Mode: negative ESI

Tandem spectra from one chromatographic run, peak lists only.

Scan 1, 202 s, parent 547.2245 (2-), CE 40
{78.958, 3}; {82.029, 13}; {96.008, 6}; {109.039, 4}; {126.019, 6}; {127.050, 28}; {128.034, 23}; {130.086, 6}; {167.082, 3}; {183.149, 6}; {194.093, 8}; {195.075, 6}; {213.123, 3}; {224.065, 3}; {227.140, 16}; {237.098, 7}; {238.082, 21}; {255.109, 6}; {305.506, 3}; {385.237, 5}; {418.180, 3}; {457.250, 4}; {466.231, 5}; {529.217, 10}; {537.729, 11}; {538.220, 54}; {547.231, 100}; {692.287, 5}

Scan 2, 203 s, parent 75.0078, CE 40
{72.992, 5}; {75.008, 100}

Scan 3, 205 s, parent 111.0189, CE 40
{67.018, 14}; {95.933, 17}; {111.020, 100}

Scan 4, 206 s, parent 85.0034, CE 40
{57.992, 5}; {85.003, 100}

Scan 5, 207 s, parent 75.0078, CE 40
{54.947, 1}; {72.992, 5}; {75.008, 100}

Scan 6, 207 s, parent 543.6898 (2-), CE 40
{78.958, 100}; {82.028, 3}; {96.007, 5}; {96.969, 36}; {115.087, 2}; {116.070, 7}; {116.926, 3}; {127.050, 7}; {128.034, 28}; {129.101, 2}; {167.043, 2}; {171.075, 2}; {172.108, 11}; {183.113, 4}; {218.981, 2}; {227.104, 7}; {305.503, 4}; {499.241, 3}; {525.239, 4}; {534.686, 19}; {543.687, 22}; {972.397, 3}; {990.408, 8}; {1008.418, 7}

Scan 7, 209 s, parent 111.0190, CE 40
{67.018, 14}; {95.934, 16}; {111.020, 100}

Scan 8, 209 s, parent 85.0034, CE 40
{57.992, 5}; {85.003, 100}

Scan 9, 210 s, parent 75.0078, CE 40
{72.992, 4}; {75.008, 100}

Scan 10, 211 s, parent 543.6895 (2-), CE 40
{78.958, 100}; {96.008, 4}; {96.969, 33}; {116.071, 5}; {125.036, 2}; {127.050, 6}; {128.034, 27}; {129.039, 2}; {145.061, 5}; {166.086, 3}; {172.108, 12}; {183.114, 4}; {186.123, 3}; {214.357, 3}; {227.102, 6}; {305.494, 4}; {338.136, 5}; {494.711, 3}; {525.269, 8}; {534.681, 8}; {543.687, 23}; {990.409, 7}; {1008.422, 10}

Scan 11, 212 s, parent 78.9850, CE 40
{63.961, 100}; {78.985, 16}

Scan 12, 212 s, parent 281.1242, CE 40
{74.991, 8}; {80.964, 100}; {189.971, 7}; {281.120, 18}

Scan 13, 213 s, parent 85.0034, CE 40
{57.992, 5}; {85.003, 100}

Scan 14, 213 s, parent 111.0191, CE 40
{67.018, 13}; {95.933, 15}; {111.020, 100}

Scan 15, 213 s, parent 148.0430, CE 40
{59.960, 46}; {106.063, 52}; {148.041, 100}

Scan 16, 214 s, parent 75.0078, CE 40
{72.992, 4}; {75.008, 100}

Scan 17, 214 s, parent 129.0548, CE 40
{85.028, 90}; {129.055, 100}

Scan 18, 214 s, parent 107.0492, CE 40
{106.042, 1}; {107.049, 100}

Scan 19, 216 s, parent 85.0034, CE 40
{57.992, 5}; {85.003, 100}

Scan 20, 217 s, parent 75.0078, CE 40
{72.992, 5}; {75.008, 100}

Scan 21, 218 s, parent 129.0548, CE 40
{85.028, 91}; {129.055, 100}

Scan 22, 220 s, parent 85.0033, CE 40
{57.992, 5}; {85.003, 100}

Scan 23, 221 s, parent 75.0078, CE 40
{72.992, 5}; {75.008, 100}

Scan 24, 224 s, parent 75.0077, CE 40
{72.992, 5}; {75.008, 100}

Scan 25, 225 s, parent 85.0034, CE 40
{57.992, 5}; {85.003, 100}

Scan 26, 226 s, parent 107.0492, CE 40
{73.589, 1}; {94.777, 1}; {104.903, 1}; {107.049, 100}

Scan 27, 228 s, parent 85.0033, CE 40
{57.992, 5}; {69.033, 4}; {85.003, 100}

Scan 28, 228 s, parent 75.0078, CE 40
{72.992, 5}; {75.008, 100}

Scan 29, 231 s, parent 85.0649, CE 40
{57.992, 45}; {69.033, 100}; {85.065, 33}

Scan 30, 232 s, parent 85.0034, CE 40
{57.992, 5}; {69.033, 9}; {85.003, 100}

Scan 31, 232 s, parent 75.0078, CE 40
{72.992, 5}; {75.008, 100}

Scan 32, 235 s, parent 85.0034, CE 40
{57.992, 5}; {69.034, 3}; {85.003, 100}

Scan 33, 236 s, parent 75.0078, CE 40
{67.967, 1}; {72.992, 6}; {75.008, 100}

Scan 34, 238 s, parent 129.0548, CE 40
{85.029, 99}; {129.055, 100}

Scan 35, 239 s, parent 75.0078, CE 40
{72.992, 5}; {75.008, 100}

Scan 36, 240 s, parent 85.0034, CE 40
{57.992, 5}; {69.033, 2}; {85.003, 100}

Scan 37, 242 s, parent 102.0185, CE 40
{59.007, 4}; {59.013, 26}; {60.008, 46}; {102.018, 100}

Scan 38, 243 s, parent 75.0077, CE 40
{72.992, 5}; {75.008, 100}

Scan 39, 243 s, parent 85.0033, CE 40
{57.992, 5}; {69.034, 1}; {85.003, 100}

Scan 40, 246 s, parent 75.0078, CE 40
{72.992, 5}; {75.008, 100}

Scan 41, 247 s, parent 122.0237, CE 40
{61.084, 4}; {78.034, 10}; {94.029, 50}; {122.022, 100}

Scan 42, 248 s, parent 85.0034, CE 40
{57.992, 5}; {69.033, 1}; {85.003, 100}

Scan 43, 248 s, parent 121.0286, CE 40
{92.025, 1}; {121.028, 100}

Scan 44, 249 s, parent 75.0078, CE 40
{72.992, 4}; {75.008, 100}

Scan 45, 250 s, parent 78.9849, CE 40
{63.961, 100}; {78.985, 15}

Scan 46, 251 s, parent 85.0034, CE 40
{57.992, 5}; {69.034, 1}; {85.003, 100}

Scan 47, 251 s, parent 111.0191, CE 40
{67.018, 22}; {95.934, 5}; {111.021, 100}

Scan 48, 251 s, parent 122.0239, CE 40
{66.034, 4}; {78.034, 10}; {94.029, 58}; {122.025, 100}

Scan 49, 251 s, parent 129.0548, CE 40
{85.028, 100}; {129.057, 95}

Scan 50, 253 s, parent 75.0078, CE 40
{72.992, 4}; {75.008, 100}

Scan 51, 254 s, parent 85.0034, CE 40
{57.992, 5}; {69.033, 1}; {85.003, 100}
